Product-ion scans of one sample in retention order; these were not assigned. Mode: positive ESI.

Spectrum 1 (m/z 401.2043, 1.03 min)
401.1990 ... 100 / 59.0628 ... 24 / 296.9526 ... 10 / 240.1417 ... 7 / 341.1013 ... 5 / 356.1698 ... 4 / 340.9489 ... 3 / 349.2704 ... 2 / 343.2983 ... 2 / 296.9835 ... 2 / 289.0788 ... 2 / 339.9705 ... 1 / 296.9693 ... 1 / 214.9518 ... 1

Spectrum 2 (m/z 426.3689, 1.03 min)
426.3682 ... 100 / 59.0622 ... 31 / 409.2863 ... 18 / 391.3062 ... 15 / 373.2866 ... 8 / 368.2510 ... 8 / 258.0219 ... 7 / 100.1114 ... 7 / 409.2006 ... 7 / 390.3575 ... 6 / 279.1627 ... 5 / 233.1865 ... 5 / 313.1353 ... 4 / 55.0590 ... 2 / 409.3862 ... 2 / 284.2127 ... 2

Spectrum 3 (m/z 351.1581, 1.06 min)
277.0880 ... 100 / 193.0630 ... 64 / 259.0798 ... 38 / 233.0615 ... 24 / 193.0802 ... 22 / 231.0809 ... 20 / 221.0965 ... 13 / 133.0304 ... 10 / 59.0669 ... 10 / 203.0883 ... 10 / 295.0847 ... 8 / 277.0668 ... 7

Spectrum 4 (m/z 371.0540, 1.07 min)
59.0629 ... 100 / 268.2646 ... 97 / 195.0362 ... 63 / 175.0179 ... 47 / 116.9697 ... 26 / 315.1447 ... 19 / 353.0392 ... 16 / 315.1288 ... 15 / 329.0003 ... 8 / 311.1929 ... 7 / 293.0107 ... 7

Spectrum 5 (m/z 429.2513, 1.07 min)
268.2619 ... 100 / 59.0638 ... 93 / 383.3248 ... 91 / 368.9882 ... 70 / 371.0569 ... 66 / 195.0349 ... 54 / 368.9557 ... 47 / 329.0118 ... 27 / 317.0925 ... 26 / 249.1757 ... 23 / 411.3291 ... 20 / 383.3423 ... 19 / 369.0099 ... 19 / 69.0685 ... 16 / 116.9742 ... 16 / 420.8015 ... 10 / 89.0607 ... 9 / 308.9501 ... 9

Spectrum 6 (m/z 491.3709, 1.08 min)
432.2218 ... 100 / 438.3086 ... 38 / 392.2539 ... 29 / 371.2187 ... 21 / 368.9870 ... 21 / 195.0459 ... 20 / 286.2603 ... 18 / 473.3241 ... 16 / 195.0304 ... 15 / 386.9993 ... 7 / 377.2661 ... 7 / 323.1021 ... 7

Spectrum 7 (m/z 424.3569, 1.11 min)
407.3407 ... 100 / 239.1477 ... 76 / 361.3049 ... 61 / 406.2669 ... 40 / 133.0865 ... 38 / 59.0634 ... 26 / 205.1623 ... 22 / 347.0112 ... 17 / 149.0195 ... 16 / 351.1091 ... 15 / 149.0262 ... 11 / 167.0330 ... 9 / 371.2935 ... 9 / 89.0584 ... 8 / 319.9097 ... 8 / 98.1045 ... 4 / 346.0168 ... 4

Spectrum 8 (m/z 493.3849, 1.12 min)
476.3111 ... 100 / 195.0332 ... 80 / 420.2393 ... 58 / 308.1124 ... 52 / 364.1801 ... 43 / 493.3853 ... 25 / 116.9661 ... 24 / 451.2019 ... 24 / 395.2232 ... 22 / 476.2922 ... 19 / 475.3697 ... 18 / 217.0201 ... 12 / 433.0385 ... 12 / 313.1679 ... 10 / 252.0769 ... 9 / 184.0773 ... 8 / 476.2814 ... 6 / 457.3730 ... 6 / 323.2898 ... 5 / 252.8517 ... 4

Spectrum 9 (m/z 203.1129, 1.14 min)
101.0089 ... 100 / 82.9984 ... 94 / 143.0544 ... 56 / 143.0201 ... 53 / 203.1140 ... 42 / 155.0839 ... 32 / 125.0754 ... 28 / 143.0357 ... 13 / 186.1290 ... 12 / 173.0934 ... 11 / 162.0079 ... 11 / 161.0787 ... 11 / 111.0156 ... 9 / 185.1013 ... 8 / 156.1738 ... 7 / 125.0265 ... 6 / 120.9649 ... 6 / 102.9635 ... 6 / 101.9493 ... 6 / 59.0588 ... 4

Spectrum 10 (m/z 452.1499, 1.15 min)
452.1503 ... 100 / 289.0882 ... 24 / 305.1429 ... 18 / 239.1513 ... 11 / 258.0121 ... 10 / 193.0106 ... 6 / 435.3568 ... 5 / 288.0977 ... 4 / 435.2612 ... 4 / 176.0707 ... 4 / 323.1431 ... 2 / 311.2595 ... 2 / 218.1322 ... 2 / 218.1177 ... 2 / 287.0991 ... 2 / 195.0344 ... 1 / 98.0979 ... 1 / 89.0634 ... 1 / 133.0866 ... 1

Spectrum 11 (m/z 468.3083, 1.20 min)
468.3056 ... 100 / 184.0716 ... 28 / 274.2744 ... 24 / 450.2988 ... 10 / 451.3633 ... 8 / 104.1095 ... 6 / 283.1774 ... 5 / 86.0984 ... 4 / 414.3566 ... 3 / 285.2403 ... 2 / 432.3529 ... 2 / 427.3181 ... 2 / 415.3397 ... 2 / 258.1197 ... 2 / 256.2660 ... 2 / 125.0003 ... 1 / 450.3517 ... 1 / 433.3381 ... 1 / 415.3094 ... 1

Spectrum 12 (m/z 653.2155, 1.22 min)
653.2139 ... 100 / 593.3008 ... 11 / 59.0613 ... 9 / 593.3138 ... 3 / 184.0646 ... 1

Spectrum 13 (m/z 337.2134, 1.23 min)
59.0626 ... 100 / 279.0957 ... 28 / 337.2107 ... 24 / 174.9205 ... 13 / 277.0244 ... 8 / 214.9635 ... 5

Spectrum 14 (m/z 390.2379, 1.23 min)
390.2384 ... 100 / 306.1794 ... 21 / 196.0398 ... 17 / 195.0351 ... 14 / 116.9671 ... 11 / 222.1250 ... 6 / 372.0637 ... 6 / 57.0726 ... 5 / 355.2830 ... 3 / 306.2082 ... 2 / 117.9715 ... 2 / 196.0603 ... 1 / 271.0250 ... 1 / 223.1051 ... 1 / 355.2262 ... 1 / 307.1516 ... 1

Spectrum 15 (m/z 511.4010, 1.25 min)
476.3799 ... 100 / 390.9719 ... 86 / 494.3996 ... 44 / 232.9964 ... 36 / 408.9684 ... 31 / 390.2349 ... 26 / 458.3865 ... 26 / 304.8661 ... 19 / 389.0411 ... 18 / 475.3727 ... 15 / 390.9964 ... 13 / 391.2532 ... 13 / 306.8839 ... 12 / 493.3702 ... 10 / 440.3458 ... 7 / 59.0632 ... 5 / 494.3707 ... 5 / 458.3665 ... 5 / 451.0025 ... 5 / 440.3689 ... 5 / 408.9937 ... 4

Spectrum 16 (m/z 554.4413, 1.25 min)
519.4061 ... 100 / 501.3905 ... 54 / 537.4291 ... 26 / 537.4042 ... 24 / 389.3395 ... 20 / 483.3874 ... 15 / 279.2309 ... 15 / 465.3693 ... 14 / 391.3448 ... 7 / 295.2373 ... 7 / 391.3662 ... 7 / 544.3115 ... 6 / 501.3364 ... 6 / 121.1084 ... 6 / 261.2563 ... 4 / 159.1116 ... 4 / 157.1222 ... 4

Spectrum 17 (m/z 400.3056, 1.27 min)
271.1581 ... 100 / 383.2776 ... 86 / 209.1128 ... 16 / 199.0764 ... 14 / 165.0863 ... 14 / 57.0727 ... 12 / 121.0636 ... 11 / 200.0762 ... 10 / 299.1520 ... 10 / 303.2858 ... 9 / 133.0914 ... 9 / 165.0965 ... 8 / 88.0745 ... 8 / 233.1940 ... 7 / 383.3116 ... 7 / 320.3161 ... 7 / 309.1447 ... 7 / 271.1802 ... 6 / 242.1821 ... 6 / 306.2444 ... 5 / 300.1776 ... 5 / 299.1654 ... 5 / 256.9639 ... 5 / 228.2005 ... 4

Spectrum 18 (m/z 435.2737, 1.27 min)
305.1390 ... 100 / 193.0130 ... 89 / 314.9869 ... 31 / 435.2737 ... 28 / 375.0146 ... 20 / 418.3375 ... 18 / 195.0345 ... 15 / 211.0356 ... 10 / 323.1507 ... 10 / 332.9928 ... 8 / 211.0189 ... 8 / 400.3204 ... 7 / 374.9872 ... 7 / 315.1707 ... 6 / 418.3584 ... 5 / 59.0602 ... 4

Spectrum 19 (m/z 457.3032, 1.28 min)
396.9944 ... 100 / 457.3027 ... 95 / 399.2464 ... 62 / 337.2201 ... 55 / 59.0613 ... 52 / 232.9770 ... 51 / 396.9709 ... 28 / 314.9785 ... 27 / 337.1978 ... 23 / 88.0811 ... 21 / 411.3331 ... 17 / 256.9638 ... 14 / 314.9966 ... 10 / 290.1559 ... 5

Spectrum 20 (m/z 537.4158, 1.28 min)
520.4125 ... 100 / 501.4042 ... 76 / 502.4072 ... 60 / 416.9365 ... 60 / 519.4135 ... 56 / 278.2062 ... 49 / 195.0367 ... 48 / 399.3082 ... 39 / 519.3862 ... 33 / 502.4218 ... 33 / 281.0439 ... 33 / 476.3083 ... 32 / 417.2910 ... 30 / 379.2834 ... 28 / 321.2981 ... 26 / 520.2179 ... 22 / 507.7237 ... 22 / 502.3826 ... 22 / 501.3803 ... 22 / 159.1001 ... 18 / 298.9250 ... 17 / 483.3935 ... 16 / 59.0620 ... 15 / 221.1573 ... 14 / 184.0753 ... 13 / 387.3184 ... 10 / 295.2336 ... 8

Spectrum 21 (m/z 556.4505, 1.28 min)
521.4207 ... 100 / 539.4264 ... 59 / 503.4179 ... 31 / 343.2681 ... 11 / 371.2374 ... 10 / 361.2859 ... 7 / 496.3430 ... 7 / 485.3898 ... 7 / 184.0744 ... 6 / 503.3934 ... 6 / 317.2017 ... 5 / 467.3841 ... 5 / 221.1510 ... 4 / 133.0865 ... 4 / 181.1402 ... 4

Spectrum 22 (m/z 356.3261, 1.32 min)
59.0634 ... 100 / 356.3228 ... 48 / 227.1237 ... 38 / 227.1383 ... 25 / 339.2470 ... 24 / 339.3458 ... 24 / 339.2889 ... 20 / 89.0555 ... 16 / 321.2787 ... 15 / 121.0689 ... 13 / 165.0925 ... 12 / 256.1378 ... 12 / 93.0733 ... 11 / 249.1937 ... 9 / 139.0745 ... 9

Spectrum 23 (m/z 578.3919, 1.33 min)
520.3403 ... 100 / 184.0736 ... 13 / 578.3901 ... 11 / 502.3317 ... 5

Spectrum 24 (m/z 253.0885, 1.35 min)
195.0365 ... 100 / 116.9683 ... 68 / 59.0632 ... 40 / 253.0901 ... 9 / 134.9793 ... 8

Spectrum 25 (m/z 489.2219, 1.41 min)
59.0635 ... 100 / 237.0846 ... 71 / 429.0168 ... 69 / 195.0360 ... 46 / 454.3350 ... 31 / 472.3348 ... 25 / 436.3934 ... 23 / 392.3423 ... 23 / 418.3715 ... 21 / 454.3912 ... 21 / 472.3911 ... 15 / 472.3702 ... 13 / 431.1009 ... 12 / 295.1402 ... 11 / 426.3353 ... 11 / 236.9962 ... 11 / 409.3618 ... 10 / 100.1122 ... 10 / 471.3533 ... 7 / 295.1325 ... 7 / 116.9677 ... 7 / 454.3576 ... 6 / 325.0118 ... 6 / 283.2541 ... 6 / 436.3671 ... 5 / 431.1894 ... 5 / 428.9679 ... 5 / 429.1550 ... 5

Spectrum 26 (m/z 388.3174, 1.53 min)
388.3175 ... 100 / 59.0629 ... 90 / 268.1678 ... 32 / 371.2331 ... 17 / 371.3170 ... 15 / 129.0549 ... 15 / 371.2624 ... 11 / 328.1879 ... 9 / 328.2252 ... 9 / 267.1612 ... 8 / 259.1954 ... 7 / 177.1111 ... 5 / 327.1869 ... 5 / 353.2942 ... 5 / 57.0719 ... 4 / 269.2444 ... 4

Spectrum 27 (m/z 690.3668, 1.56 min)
496.3376 ... 100 / 184.0726 ... 23 / 690.3686 ... 13 / 478.3322 ... 5

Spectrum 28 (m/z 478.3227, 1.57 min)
337.2750 ... 100 / 460.2843 ... 36 / 461.1858 ... 16 / 405.1238 ... 13 / 461.2047 ... 10 / 419.2578 ... 8 / 263.2461 ... 7 / 306.2737 ... 7 / 349.0570 ... 6 / 100.1111 ... 6 / 321.0226 ... 5 / 147.0188 ... 4 / 417.2432 ... 4

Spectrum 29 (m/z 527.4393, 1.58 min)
527.4398 ... 100 / 59.0627 ... 25 / 467.1952 ... 9 / 328.2028 ... 8 / 443.1746 ... 4 / 327.1997 ... 4 / 133.0864 ... 4 / 333.2226 ... 3 / 510.4127 ... 3 / 195.0416 ... 3 / 89.0625 ... 2 / 184.0701 ... 2 / 177.1167 ... 2 / 465.2963 ... 2 / 406.9309 ... 2 / 386.2800 ... 2 / 519.3265 ... 2 / 478.3470 ... 2 / 162.9482 ... 2 / 333.2114 ... 1 / 460.2534 ... 1

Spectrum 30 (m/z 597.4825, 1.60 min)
597.4832 ... 100 / 498.3460 ... 65 / 535.2899 ... 64 / 518.3301 ... 21 / 497.3408 ... 20 / 104.1085 ... 16 / 496.3398 ... 14 / 59.0627 ... 14 / 479.2533 ... 12 / 184.0723 ... 10 / 538.2120 ... 5 / 537.3099 ... 5 / 483.2373 ... 5 / 513.1793 ... 5 / 476.2219 ... 5 / 567.3019 ... 4 / 534.7878 ... 4 / 459.2541 ... 4 / 431.1782 ... 4 / 195.0361 ... 4 / 534.2641 ... 4 / 162.9484 ... 4 / 537.2884 ... 4 / 496.3755 ... 4 / 561.4858 ... 3 / 233.1472 ... 3 / 437.2091 ... 3 / 262.0802 ... 3

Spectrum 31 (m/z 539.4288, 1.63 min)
521.4183 ... 100 / 503.4117 ... 35 / 539.4290 ... 30 / 504.4110 ... 19 / 391.3600 ... 17 / 485.3952 ... 13 / 522.4224 ... 11 / 343.2628 ... 7 / 361.2817 ... 6 / 379.2902 ... 5 / 486.3951 ... 5 / 195.0384 ... 4

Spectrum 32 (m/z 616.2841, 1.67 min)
616.2877 ... 100 / 557.1583 ... 70 / 518.3214 ... 58 / 534.3027 ... 33 / 513.1975 ... 29 / 498.1488 ... 18 / 459.2548 ... 15 / 534.2713 ... 10 / 513.1729 ... 8 / 304.0264 ... 8 / 262.0832 ... 7 / 498.1154 ... 7 / 475.2176 ... 6 / 556.2704 ... 6 / 184.0747 ... 6 / 599.4893 ... 5 / 244.9504 ... 5 / 543.1309 ... 5 / 104.1116 ... 5 / 519.3310 ... 5 / 513.2413 ... 5 / 497.1400 ... 5 / 497.1935 ... 5 / 482.7484 ... 4 / 203.0020 ... 4 / 498.1752 ... 3 / 496.3333 ... 3 / 459.2746 ... 3

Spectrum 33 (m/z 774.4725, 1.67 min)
534.2899 ... 100 / 496.3446 ... 52 / 519.3315 ... 51 / 496.3223 ... 40 / 714.3155 ... 37 / 611.1404 ... 36 / 714.2784 ... 28 / 518.3157 ... 23 / 475.2304 ... 19 / 104.1113 ... 17 / 475.2180 ... 15 / 184.0678 ... 14 / 714.3530 ... 14 / 536.3029 ... 12 / 535.2999 ... 12 / 518.2878 ... 12 / 459.2439 ... 11 / 654.1204 ... 9 / 534.3134 ... 8 / 518.3392 ... 8 / 611.1631 ... 4

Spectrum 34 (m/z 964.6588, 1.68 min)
518.3234 ... 100 / 496.3405 ... 13 / 459.2446 ... 8

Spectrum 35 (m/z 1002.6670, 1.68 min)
1002.6595 ... 100 / 991.6700 ... 35 / 496.3408 ... 18 / 518.3250 ... 10 / 534.3039 ... 6 / 510.3438 ... 3 / 459.2454 ... 3 / 999.4207 ... 2 / 478.3318 ... 2 / 184.0758 ... 2 / 519.3517 ... 2 / 534.2802 ... 2 / 104.1082 ... 1

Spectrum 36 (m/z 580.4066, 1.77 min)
522.3561 ... 100 / 184.0737 ... 18 / 504.3464 ... 6

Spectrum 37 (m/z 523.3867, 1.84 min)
184.0734 ... 100 / 505.3483 ... 50 / 185.0760 ... 28 / 104.1076 ... 22 / 124.9994 ... 6 / 105.1101 ... 6 / 521.6891 ... 6 / 340.2949 ... 5 / 86.0972 ... 4

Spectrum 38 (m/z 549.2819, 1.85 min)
549.2817 ... 100 / 59.0622 ... 19 / 195.0361 ... 6 / 490.2458 ... 6 / 184.0704 ... 6 / 507.3337 ... 3 / 489.3307 ... 3 / 185.0788 ... 3 / 547.5076 ... 2 / 162.9560 ... 2 / 429.0172 ... 2 / 344.9219 ... 1 / 540.8973 ... 1 / 489.2806 ... 1 / 184.0823 ... 1 / 401.1956 ... 1 / 355.2906 ... 1 / 467.4233 ... 1 / 444.1106 ... 1 / 428.9810 ... 1

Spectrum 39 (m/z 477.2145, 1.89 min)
435.1691 ... 100 / 229.0011 ... 68 / 183.0428 ... 26 / 165.0302 ... 17 / 379.1078 ... 14 / 195.0380 ... 11 / 417.1755 ... 9 / 417.1366 ... 8 / 459.3937 ... 6 / 147.0240 ... 5 / 314.2730 ... 5 / 442.3248 ... 5 / 319.1913 ... 5 / 459.3692 ... 4 / 337.2173 ... 4

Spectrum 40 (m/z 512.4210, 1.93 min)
184.0735 ... 100 / 495.4033 ... 94 / 477.3951 ... 54 / 185.0777 ... 40 / 186.0795 ... 34 / 494.3539 ... 31 / 441.3748 ... 24 / 459.3842 ... 23 / 327.2022 ... 19 / 431.3876 ... 14 / 104.1075 ... 7 / 480.3428 ... 5 / 125.0030 ... 5 / 495.1681 ... 5 / 329.2886 ... 4 / 86.0977 ... 4

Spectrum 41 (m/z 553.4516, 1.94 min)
553.4539 ... 100 / 59.0618 ... 26 / 195.0387 ... 14 / 536.4129 ... 12 / 493.3390 ... 10 / 493.1664 ... 9 / 493.3091 ... 6 / 491.2611 ... 6 / 536.3822 ... 5 / 518.3883 ... 5 / 493.2354 ... 4 / 497.0715 ... 3 / 430.3215 ... 3

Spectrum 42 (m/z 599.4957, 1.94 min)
319.1957 ... 100 / 599.4948 ... 71 / 59.0626 ... 14 / 337.2075 ... 8

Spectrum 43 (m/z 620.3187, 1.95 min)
465.1878 ... 100 / 184.0738 ... 80 / 259.0140 ... 29 / 560.2911 ... 25 / 560.1964 ... 25 / 521.2399 ... 23 / 560.3412 ... 22 / 445.1990 ... 21 / 560.3116 ... 19 / 457.2009 ... 19 / 504.2828 ... 18 / 478.1914 ... 16 / 521.2625 ... 16 / 104.1077 ... 16 / 100.1144 ... 15 / 321.2108 ... 13 / 195.0373 ... 12 / 560.3765 ... 12 / 504.2602 ... 11 / 426.3116 ... 10 / 409.1086 ... 10 / 603.4327 ... 10 / 213.0513 ... 9 / 535.2241 ... 8 / 533.3566 ... 7 / 426.3637 ... 7 / 501.2129 ... 6 / 319.2000 ... 6

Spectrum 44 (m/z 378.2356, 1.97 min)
319.1943 ... 100 / 279.0931 ... 40 / 378.2317 ... 28 / 257.9724 ... 13 / 337.2068 ... 8 / 256.9704 ... 6 / 100.1145 ... 5 / 201.0428 ... 5 / 320.1973 ... 4 / 256.9570 ... 4

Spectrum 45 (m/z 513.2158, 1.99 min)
457.1514 ... 100 / 513.2211 ... 91 / 495.3475 ... 12 / 184.0730 ... 12 / 319.1966 ... 11 / 232.9843 ... 10 / 186.0762 ... 8 / 496.4090 ... 8 / 185.0739 ... 7 / 250.9827 ... 5 / 478.3931 ... 4 / 104.1059 ... 4 / 390.9715 ... 4 / 392.9828 ... 4

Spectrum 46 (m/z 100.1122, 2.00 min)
55.0576 ... 100 / 83.0871 ... 73 / 100.1141 ... 52

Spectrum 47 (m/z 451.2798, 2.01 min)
352.3205 ... 100 / 100.1132 ... 39 / 335.2958 ... 36 / 59.0630 ... 34 / 390.9760 ... 29 / 195.0296 ... 14 / 195.0582 ... 10

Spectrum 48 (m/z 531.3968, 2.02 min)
531.3918 ... 100 / 184.0744 ... 23 / 337.1501 ... 16 / 195.0335 ... 15 / 100.1136 ... 14 / 475.1102 ... 9 / 337.2278 ... 7 / 427.0173 ... 7 / 253.0916 ... 6 / 411.0219 ... 6 / 411.0381 ... 6 / 492.3514 ... 6 / 216.1740 ... 6 / 337.1021 ... 5 / 337.1824 ... 5 / 279.0900 ... 5 / 233.1739 ... 5 / 97.1160 ... 4 / 59.0632 ... 3 / 327.2859 ... 3 / 281.2397 ... 2 / 217.0142 ... 1

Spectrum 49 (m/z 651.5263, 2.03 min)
651.5320 ... 100 / 184.0719 ... 18 / 59.0615 ... 11 / 531.3331 ... 10 / 595.2601 ... 8 / 457.2931 ... 4 / 633.4659 ... 4 / 611.4910 ... 4 / 591.2917 ... 4 / 259.1656 ... 4 / 548.3135 ... 4 / 195.0434 ... 4 / 511.3548 ... 3 / 347.2192 ... 3 / 532.3325 ... 3 / 510.3787 ... 3 / 457.3161 ... 3 / 59.0711 ... 3 / 634.4573 ... 2 / 615.4410 ... 2 / 533.3408 ... 2 / 215.0533 ... 2 / 468.1527 ... 2 / 185.0698 ... 2 / 531.2194 ... 1

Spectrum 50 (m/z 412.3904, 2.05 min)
412.3937 ... 100 / 59.0624 ... 90 / 232.9840 ... 42 / 293.0043 ... 36 / 352.0476 ... 23 / 218.0214 ... 21 / 217.0163 ... 18 / 100.1124 ... 13 / 150.0256 ... 10 / 149.0184 ... 8 / 292.0353 ... 8

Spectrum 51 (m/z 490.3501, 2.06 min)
59.0637 ... 100 / 473.3581 ... 66 / 455.3570 ... 39 / 195.0403 ... 25 / 431.3326 ... 13 / 100.1108 ... 12 / 277.1880 ... 10 / 238.0915 ... 9

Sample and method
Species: Homo sapiens
Study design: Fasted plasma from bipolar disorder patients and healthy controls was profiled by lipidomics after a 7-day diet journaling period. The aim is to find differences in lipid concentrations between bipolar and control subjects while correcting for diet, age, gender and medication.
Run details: material: fasted plasma; method: positive mode QTOF; clinical group: bipolar disorder (type I)
Study: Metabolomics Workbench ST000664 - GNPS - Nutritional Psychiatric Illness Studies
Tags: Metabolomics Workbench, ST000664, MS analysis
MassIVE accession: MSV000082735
